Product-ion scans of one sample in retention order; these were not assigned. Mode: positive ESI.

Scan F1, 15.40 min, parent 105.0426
Product m/z	61.0846	64.0165	74.0960	96.9452	105.0450
rel. int.	10	100	5	13	15

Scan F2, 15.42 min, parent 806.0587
Product m/z	57.0706	60.0815	71.0736	86.0969	95.0860	98.9845	124.9998	146.9815	184.0731
rel. int.	5	9	9	65	4	4	30	25	100

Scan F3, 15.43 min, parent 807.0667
Product m/z	60.0815	71.0736	86.0969	98.9845	124.9998	146.9815	184.0731
rel. int.	9	5	44	4	27	5	100

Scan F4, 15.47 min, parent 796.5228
Product m/z	60.0815	71.0736	86.0969	124.9998	146.9815	184.0732	796.5333
rel. int.	8	8	52	25	8	100	36

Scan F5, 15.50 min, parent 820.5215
Product m/z	60.0815	71.0736	86.0969	124.9998	146.9816	162.9554	184.0731	820.5124
rel. int.	8	10	67	26	13	6	94	100

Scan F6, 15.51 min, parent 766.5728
Product m/z	60.0815	71.0735	86.0969	124.9998	184.0731	625.5165	766.5693
rel. int.	10	4	46	28	100	5	62

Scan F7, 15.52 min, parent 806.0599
Product m/z	60.0815	71.0736	86.0969	98.9845	124.9998	146.9816	184.0731
rel. int.	13	9	61	6	36	7	100

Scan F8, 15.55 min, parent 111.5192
Product m/z	78.9994	88.0047	89.0023	97.0098	98.0076	100.0116
rel. int.	6	100	35	71	20	7

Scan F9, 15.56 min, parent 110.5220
Product m/z	72.9379	77.9990	87.0045	88.0047	96.0096	97.0098	99.0137	106.0148
rel. int.	4	6	81	100	12	74	4	7

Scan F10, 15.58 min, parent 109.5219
Product m/z	77.9992	86.0067	87.0045	96.0097	98.0140
rel. int.	10	5	100	11	5

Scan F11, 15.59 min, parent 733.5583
Product m/z	60.0815	71.0736	86.0969	87.1002	124.9998	184.0732	185.0767
rel. int.	10	4	38	6	28	100	17

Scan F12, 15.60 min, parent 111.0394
Product m/z	78.9994	87.0045	88.0046	97.0099	99.0135	100.0115	106.0151
rel. int.	5	28	100	77	8	7	5

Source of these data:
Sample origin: Homo sapiens
Study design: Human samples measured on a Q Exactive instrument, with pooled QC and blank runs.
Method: Q Exactive
Title: data grenoble-08-06-2020-blabla
Keywords: chu
